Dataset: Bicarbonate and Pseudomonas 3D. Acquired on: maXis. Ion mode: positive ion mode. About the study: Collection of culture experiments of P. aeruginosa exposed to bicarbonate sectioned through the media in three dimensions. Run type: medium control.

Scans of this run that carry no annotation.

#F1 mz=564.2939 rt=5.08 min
{"peak_mz": [149.1359, 151.1210, 158.0866, 159.1222, 185.1343, 198.1132, 213.1655, 216.1638, 227.1337, 308.0619, 319.2351, 327.1978, 337.2524, 338.2528, 349.0759, 412.2862, 413.2903, 430.3037, 431.2925, 486.2477, 504.2655, 527.2720], "int": [129, 134, 111, 113, 115, 145, 217, 153, 116, 115, 169, 116, 345, 166, 115, 999, 344, 197, 136, 120, 176, 137]}

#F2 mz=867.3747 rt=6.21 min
{"peak_mz": [140.0660, 184.0789, 252.1189, 254.1462, 273.0428, 308.8136, 421.9797, 437.2075, 438.2028, 439.2045, 453.1682, 453.2502, 454.1724, 455.1660, 456.1734, 457.1776, 459.1178, 467.1818, 545.0590, 586.9820, 661.2775, 750.1213], "int": [82, 105, 64, 70, 62, 64, 65, 223, 63, 63, 999, 69, 327, 226, 107, 78, 70, 87, 70, 87, 82, 63]}

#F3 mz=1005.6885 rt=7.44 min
{"peak_mz": [83.9137, 104.1045, 105.1134, 184.0736, 185.0804, 204.0830, 342.3126, 439.9910, 443.1992, 483.3049, 498.2553, 506.3627, 524.3708, 525.3779, 526.2885, 526.3712, 527.2914, 539.2394, 546.3454, 576.9006, 640.2268, 725.3348], "int": [34, 60, 37, 69, 32, 32, 53, 34, 31, 32, 38, 76, 999, 280, 128, 98, 106, 39, 66, 34, 32, 33]}

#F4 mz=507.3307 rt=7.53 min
{"peak_mz": [99.1141, 113.0623, 123.1113, 137.0986, 140.0400, 184.0741, 207.0961, 227.1254, 230.0859, 230.1161, 243.1134, 271.1487, 333.2458, 337.2104, 341.3119, 343.2076, 367.3239, 382.1832, 416.3144, 461.3265, 492.3018, 507.3291], "int": [96, 83, 100, 133, 81, 151, 99, 90, 83, 83, 86, 81, 85, 82, 99, 81, 215, 86, 81, 89, 96, 999]}

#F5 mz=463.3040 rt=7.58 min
{"peak_mz": [95.0867, 120.0796, 131.0884, 154.0580, 173.0559, 197.9476, 213.1280, 223.1442, 224.0676, 232.9862, 241.1303, 270.2343, 271.0944, 294.3205, 297.2007, 312.3274, 316.6873, 325.2127, 372.1990, 383.3141, 431.3031, 463.3031], "int": [165, 125, 175, 134, 146, 120, 172, 125, 129, 137, 120, 196, 120, 199, 120, 139, 139, 149, 125, 122, 134, 999]}

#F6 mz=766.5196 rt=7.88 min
{"peak_mz": [179.1464, 184.0742, 185.0757, 186.0834, 203.1807, 313.2696, 314.2726, 341.3068, 350.2671, 388.3506, 467.3734, 468.3780, 507.4064, 508.4199, 589.4821, 607.4993, 608.3919, 627.5349, 628.5422, 648.4272, 748.4977, 762.5837], "int": [256, 797, 375, 388, 237, 557, 391, 442, 355, 243, 739, 388, 999, 298, 807, 858, 378, 958, 295, 259, 439, 266]}

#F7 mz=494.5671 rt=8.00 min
{"peak_mz": [109.0965, 113.0581, 128.0296, 141.0936, 144.0462, 157.0981, 166.0856, 184.0724, 191.1744, 201.1549, 219.1235, 221.2148, 237.1194, 249.1982, 284.9622, 293.2224, 330.1866, 377.1287, 377.2986, 413.1448, 413.3225, 494.5659], "int": [76, 71, 89, 68, 70, 64, 64, 76, 71, 64, 77, 64, 64, 80, 63, 66, 65, 64, 78, 77, 73, 999]}

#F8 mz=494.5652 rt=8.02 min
{"peak_mz": [109.1003, 140.0656, 141.0932, 142.0748, 170.1031, 179.0854, 181.0942, 187.1142, 202.0321, 242.2891, 270.3167, 277.1269, 297.2589, 361.1339, 370.7927, 413.3227, 431.3690, 437.3222, 441.8169, 455.1468, 470.4904, 494.5651], "int": [109, 83, 89, 109, 97, 95, 98, 103, 88, 145, 107, 92, 88, 89, 109, 86, 86, 91, 86, 88, 86, 999]}

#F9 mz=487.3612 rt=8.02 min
{"peak_mz": [63.0478, 93.0641, 109.0992, 111.0818, 114.0640, 132.1008, 135.1131, 136.0714, 156.1399, 184.0757, 203.1412, 237.1493, 275.1252, 277.2229, 285.0721, 303.2315, 331.2883, 357.3248, 366.2897, 460.3568, 466.5104, 487.3595], "int": [97, 97, 82, 118, 88, 77, 86, 73, 109, 80, 92, 98, 73, 76, 80, 94, 109, 88, 79, 89, 86, 999]}

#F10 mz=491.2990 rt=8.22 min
{"peak_mz": [109.1023, 131.0746, 139.1002, 144.0314, 149.0218, 155.0116, 155.0958, 184.0701, 187.0759, 191.1034, 229.2086, 268.0913, 270.3191, 327.2409, 333.3064, 375.3075, 418.3719, 418.4126, 433.3071, 459.8063, 471.3181, 491.2924], "int": [269, 201, 229, 261, 209, 269, 276, 190, 213, 213, 265, 213, 213, 201, 213, 340, 190, 190, 237, 245, 190, 999]}

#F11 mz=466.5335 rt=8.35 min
{"peak_mz": [80.0496, 109.0984, 116.9891, 120.0810, 124.9998, 148.0724, 152.0709, 175.1149, 184.0739, 189.0554, 217.0652, 242.2480, 243.2991, 256.2733, 289.0804, 303.2768, 330.2402, 346.0043, 357.6784, 391.2242, 419.3028, 466.5367], "int": [147, 154, 141, 158, 136, 154, 145, 161, 130, 154, 132, 141, 123, 145, 123, 150, 139, 178, 136, 132, 128, 999]}

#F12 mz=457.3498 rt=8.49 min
{"peak_mz": [83.0874, 114.1004, 143.0935, 168.0832, 177.1280, 183.9764, 185.0348, 200.1187, 225.0363, 233.1112, 285.1937, 293.2484, 297.3351, 337.3006, 338.0641, 345.2399, 355.2133, 365.2337, 438.3317, 454.5001, 455.3558, 457.3497], "int": [106, 80, 68, 79, 70, 74, 73, 74, 70, 78, 84, 73, 73, 70, 95, 74, 72, 74, 105, 83, 88, 999]}

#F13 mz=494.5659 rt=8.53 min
{"peak_mz": [50.0503, 84.0886, 139.0723, 140.0676, 142.9482, 179.1068, 184.0731, 186.0689, 190.1036, 192.0684, 222.1407, 237.1158, 242.2876, 254.2882, 305.2393, 313.2196, 322.3443, 430.3344, 467.5331, 479.3017, 487.4043, 494.5656], "int": [44, 46, 46, 55, 44, 43, 37, 45, 37, 43, 40, 39, 71, 40, 37, 71, 41, 37, 41, 39, 40, 999]}

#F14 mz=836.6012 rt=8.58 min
{"peak_mz": [55.0790, 95.0868, 122.9326, 181.2282, 184.0747, 184.1093, 185.0790, 262.0464, 437.3270, 477.1851, 543.2590, 577.5194, 578.5248, 635.5121, 652.6236, 671.6562, 678.4694, 679.4812, 688.1824, 719.5058, 818.5914, 836.6028], "int": [48, 43, 43, 48, 999, 48, 67, 79, 45, 44, 47, 137, 50, 61, 55, 71, 50, 57, 46, 51, 48, 256]}

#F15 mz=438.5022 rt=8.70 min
{"peak_mz": [85.0997, 86.0929, 98.9834, 100.9870, 129.0549, 132.1052, 133.0967, 136.1203, 140.9989, 194.0821, 198.1240, 201.0289, 209.0888, 277.1140, 280.3085, 281.2358, 326.3113, 353.2598, 391.3068, 399.2863, 405.3428, 438.5009], "int": [99, 96, 128, 101, 98, 110, 101, 112, 98, 119, 122, 103, 110, 112, 170, 101, 115, 99, 99, 154, 114, 999]}

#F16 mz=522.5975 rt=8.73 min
{"peak_mz": [101.0709, 109.1034, 118.0861, 140.0685, 162.1053, 163.1447, 177.1093, 193.1180, 223.1048, 255.2307, 264.2701, 270.3162, 333.1982, 377.2749, 381.2856, 425.4078, 431.3117, 447.3817, 457.3255, 500.5792, 520.5935, 522.5966], "int": [83, 86, 77, 145, 75, 65, 82, 74, 66, 81, 74, 205, 63, 79, 100, 90, 65, 74, 63, 66, 82, 999]}

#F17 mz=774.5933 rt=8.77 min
{"peak_mz": [86.0946, 111.1216, 117.0945, 124.0192, 133.0880, 135.1131, 177.1145, 184.0735, 186.0803, 186.1392, 299.3188, 326.1991, 333.1179, 337.1683, 339.2854, 524.0137, 590.9650, 599.5055, 629.5421, 723.5117, 760.5667, 774.5977], "int": [84, 77, 78, 85, 123, 73, 115, 999, 72, 82, 75, 76, 75, 115, 72, 76, 74, 84, 134, 81, 85, 166]}

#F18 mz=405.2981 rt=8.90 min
{"peak_mz": [97.1054, 103.0541, 116.0662, 120.0838, 121.1011, 125.0003, 125.0707, 128.0742, 135.1211, 179.1412, 184.0736, 192.1756, 203.1411, 250.1743, 256.2316, 264.2701, 288.1648, 315.1606, 362.3132, 403.3259, 403.3942, 405.2956], "int": [500, 559, 593, 550, 601, 576, 533, 525, 863, 500, 618, 517, 559, 999, 500, 863, 533, 517, 508, 525, 584, 965]}

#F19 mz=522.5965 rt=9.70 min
{"peak_mz": [97.0272, 101.0730, 118.0861, 151.1456, 152.8342, 167.1193, 167.1399, 172.0950, 184.0755, 245.2253, 268.3196, 270.3161, 279.1992, 282.3246, 285.2939, 286.3129, 297.3208, 519.3242, 520.3890, 520.4137, 520.5823, 522.5974], "int": [14, 14, 15, 14, 14, 16, 14, 15, 24, 13, 13, 39, 16, 17, 13, 21, 17, 14, 21, 26, 20, 999]}

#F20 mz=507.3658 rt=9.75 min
{"peak_mz": [101.0680, 111.1154, 120.0841, 140.0728, 155.0441, 219.2145, 230.1460, 254.2860, 258.2770, 266.1426, 282.3149, 286.3117, 287.2718, 311.2247, 313.2701, 373.1818, 390.3402, 488.4189, 492.5489, 493.5560, 505.3863, 507.3667], "int": [170, 177, 214, 172, 188, 175, 243, 519, 480, 175, 503, 214, 177, 190, 248, 164, 188, 172, 482, 177, 355, 999]}

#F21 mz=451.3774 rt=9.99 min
{"peak_mz": [93.0681, 95.0844, 101.0710, 114.0903, 120.0798, 124.0896, 129.0663, 135.0857, 140.0682, 164.1161, 173.1294, 226.2536, 247.1343, 254.2410, 254.2860, 256.3054, 258.2787, 280.2967, 286.3112, 312.2913, 436.4868, 451.3802], "int": [370, 333, 328, 999, 406, 432, 338, 333, 416, 354, 354, 723, 453, 338, 338, 364, 687, 536, 338, 390, 775, 599]}

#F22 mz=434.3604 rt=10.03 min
{"peak_mz": [91.0521, 95.0848, 109.0639, 109.1046, 113.0960, 114.0939, 149.0222, 164.9856, 174.1273, 179.1043, 194.9943, 210.9961, 229.0075, 237.1497, 284.2810, 372.2531, 390.3795, 392.3145, 418.3932, 432.0883, 432.1736, 434.3594], "int": [317, 302, 623, 311, 371, 317, 292, 361, 307, 415, 529, 326, 297, 302, 406, 519, 326, 633, 302, 311, 766, 999]}

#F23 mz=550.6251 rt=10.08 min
{"peak_mz": [95.0829, 101.0681, 118.0861, 123.1156, 125.0798, 135.1133, 184.0704, 209.1491, 278.1473, 282.3140, 306.2856, 394.4430, 401.4659, 483.5325, 492.4069, 492.5537, 506.5609, 511.3846, 547.3890, 547.4273, 548.1671, 550.6273], "int": [94, 102, 91, 91, 90, 90, 129, 99, 94, 178, 91, 94, 88, 87, 102, 150, 170, 91, 142, 124, 90, 999]}

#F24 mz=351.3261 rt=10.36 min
{"peak_mz": [93.0394, 99.0487, 110.0598, 113.0939, 121.0992, 124.0870, 125.0024, 125.0710, 135.1150, 137.1317, 158.1087, 172.1707, 184.0721, 230.1491, 237.1865, 239.0884, 253.8956, 264.2676, 284.2961, 308.3104, 347.7446, 349.3181], "int": [165, 155, 139, 139, 139, 137, 163, 160, 212, 141, 137, 155, 344, 181, 153, 146, 193, 523, 999, 170, 141, 198]}

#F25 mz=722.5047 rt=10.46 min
{"peak_mz": [177.1198, 184.0737, 185.0751, 282.2935, 283.2897, 307.2849, 313.2803, 364.2689, 495.2625, 496.2729, 551.3268, 552.3336, 577.5191, 578.5208, 579.5234, 607.3902, 608.3928, 663.4550, 664.4608, 685.4353, 686.4359, 720.4797], "int": [121, 357, 142, 154, 131, 158, 133, 150, 648, 234, 478, 388, 823, 687, 242, 474, 299, 258, 369, 999, 250, 123]}

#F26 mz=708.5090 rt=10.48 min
{"peak_mz": [124.9974, 133.0873, 150.0988, 164.1591, 178.0997, 184.0723, 185.0760, 244.1615, 265.2089, 288.1040, 309.1270, 495.2637, 497.2759, 551.3278, 552.3293, 607.3899, 607.4846, 608.3956, 609.3914, 663.4525, 664.4557, 665.4602], "int": [79, 89, 65, 71, 83, 274, 198, 78, 62, 66, 62, 428, 89, 741, 315, 999, 86, 184, 210, 580, 429, 119]}

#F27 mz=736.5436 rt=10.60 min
{"peak_mz": [164.0117, 175.1518, 175.9288, 183.1790, 184.0734, 185.0891, 191.1000, 242.1317, 313.2807, 339.2910, 341.1629, 438.2171, 575.5027, 591.5231, 593.5342, 598.4897, 607.3857, 663.4601, 664.4456, 695.4832, 733.5211, 734.5708], "int": [332, 153, 151, 121, 999, 130, 149, 132, 140, 117, 121, 119, 140, 208, 244, 200, 310, 162, 261, 132, 166, 123]}

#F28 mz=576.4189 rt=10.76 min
{"peak_mz": [121.0600, 125.0890, 165.0907, 237.1501, 249.2329, 252.0559, 284.2983, 307.1092, 363.1743, 363.2195, 364.1754, 403.2413, 419.2359, 420.2350, 475.3037, 476.2975, 533.4269, 536.4061, 536.5762, 537.5761, 538.5829, 573.4349], "int": [111, 92, 109, 92, 121, 104, 98, 248, 999, 108, 308, 172, 475, 141, 255, 195, 92, 98, 800, 580, 144, 144]}

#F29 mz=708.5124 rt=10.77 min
{"peak_mz": [117.0561, 150.0580, 166.1370, 167.1095, 171.1397, 184.0743, 205.0902, 249.1545, 268.1641, 286.3365, 291.2283, 388.3797, 495.2677, 496.2652, 551.3320, 553.3467, 564.5507, 607.3954, 608.4821, 663.4487, 664.4596, 706.5286], "int": [147, 138, 173, 158, 134, 999, 145, 136, 136, 156, 149, 169, 329, 162, 454, 138, 140, 446, 156, 386, 452, 165]}

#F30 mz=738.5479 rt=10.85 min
{"peak_mz": [119.0841, 147.1161, 151.1507, 164.0079, 184.0733, 185.0725, 206.1046, 238.1488, 271.1701, 275.2048, 291.2308, 346.3189, 575.5273, 597.4914, 599.5038, 600.5218, 601.5176, 602.5126, 734.5606, 736.8326, 736.9925, 738.5500], "int": [105, 117, 100, 248, 299, 174, 107, 107, 100, 95, 105, 97, 104, 105, 128, 97, 262, 91, 104, 100, 110, 999]}

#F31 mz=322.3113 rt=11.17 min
{"peak_mz": [79.0569, 92.0546, 93.0721, 97.0647, 110.0589, 111.0612, 124.1126, 125.0956, 151.1142, 153.0878, 163.1120, 166.1241, 175.0784, 180.1330, 227.0867, 233.1174, 282.1772, 284.1542, 304.1296, 307.1252, 320.2640, 322.3097], "int": [64, 46, 56, 51, 183, 74, 46, 51, 40, 47, 45, 58, 41, 40, 53, 46, 41, 46, 48, 55, 44, 999]}

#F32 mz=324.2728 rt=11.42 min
{"peak_mz": [99.0427, 109.1107, 112.0182, 113.0578, 133.0966, 137.0611, 137.0937, 148.1303, 155.0638, 158.0710, 186.2288, 190.1584, 210.1334, 211.1258, 262.1041, 277.1733, 280.2364, 281.1489, 282.3167, 286.3154, 297.1938, 324.2719], "int": [84, 92, 90, 75, 80, 84, 74, 75, 77, 86, 90, 77, 74, 107, 80, 75, 72, 130, 80, 123, 112, 999]}

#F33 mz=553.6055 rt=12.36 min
{"peak_mz": [211.2189, 239.2025, 254.2886, 256.2835, 266.2825, 268.3008, 282.3162, 283.3120, 289.1352, 300.2904, 319.2155, 326.3762, 384.3707, 433.2054, 464.5206, 492.5448, 508.5444, 509.5540, 510.5541, 550.5539, 550.6310, 551.6278], "int": [125, 114, 97, 125, 114, 160, 466, 105, 121, 107, 103, 112, 103, 107, 180, 195, 999, 208, 393, 154, 481, 620]}

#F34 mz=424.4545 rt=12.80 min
{"peak_mz": [88.0768, 102.0902, 116.1059, 119.0894, 133.0749, 147.1220, 200.2032, 201.2069, 226.2650, 228.2334, 229.2396, 230.2504, 242.9973, 245.1526, 255.1438, 256.2701, 257.2658, 322.1542, 338.2308, 349.7107, 396.1932, 424.4549], "int": [59, 65, 44, 26, 37, 27, 123, 40, 32, 148, 65, 49, 33, 25, 30, 145, 27, 26, 29, 39, 26, 999]}

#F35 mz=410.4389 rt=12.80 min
{"peak_mz": [80.0574, 84.0863, 107.0513, 140.1398, 150.0272, 151.1494, 156.0892, 158.1549, 172.1740, 176.1490, 184.0801, 187.1213, 200.1987, 240.1117, 240.2750, 277.2453, 283.8209, 336.1902, 351.0244, 370.1992, 391.1998, 410.4392], "int": [77, 116, 93, 86, 77, 77, 79, 395, 85, 95, 92, 80, 88, 93, 82, 82, 79, 85, 80, 80, 83, 999]}

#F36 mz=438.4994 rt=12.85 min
{"peak_mz": [95.0882, 101.0684, 102.0641, 108.0910, 129.0640, 134.0564, 145.1041, 149.1294, 157.0846, 173.0368, 191.9050, 213.0936, 239.1946, 265.2436, 268.2890, 270.3216, 294.2493, 347.2090, 385.3506, 403.3500, 436.4303, 438.5001], "int": [122, 105, 114, 147, 116, 139, 118, 130, 120, 103, 112, 135, 118, 105, 124, 120, 108, 112, 112, 153, 97, 999]}

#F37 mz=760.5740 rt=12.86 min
{"peak_mz": [104.1025, 157.1843, 173.1388, 184.0736, 185.0800, 186.0138, 186.2361, 221.1364, 306.9454, 357.0678, 415.1687, 466.3840, 497.3351, 526.2392, 615.1743, 623.5068, 699.4727, 707.3492, 735.5447, 757.4208, 758.5696, 760.5731], "int": [64, 58, 51, 999, 105, 47, 42, 61, 69, 40, 40, 44, 36, 38, 53, 126, 49, 52, 60, 59, 68, 40]}

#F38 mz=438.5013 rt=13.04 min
{"peak_mz": [56.9505, 85.0977, 109.1002, 110.1054, 124.0899, 142.1291, 149.0970, 172.1166, 175.1131, 176.1366, 201.1203, 213.1493, 233.1497, 240.2818, 242.2888, 243.2211, 281.2982, 286.1401, 298.3047, 312.3225, 313.3281, 438.5025], "int": [55, 57, 67, 78, 62, 64, 66, 57, 64, 54, 61, 61, 55, 68, 58, 57, 58, 60, 65, 77, 107, 999]}

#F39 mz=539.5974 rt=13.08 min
{"peak_mz": [86.0979, 95.0841, 114.9066, 193.1197, 203.1955, 252.2685, 253.2786, 254.2856, 264.2683, 264.3197, 265.2745, 280.2708, 282.2800, 282.3154, 285.2876, 286.3100, 492.5527, 520.5845, 521.5331, 521.5825, 537.5791, 539.5944], "int": [37, 59, 38, 41, 44, 212, 53, 81, 999, 37, 269, 37, 289, 196, 37, 55, 57, 84, 41, 67, 82, 234]}
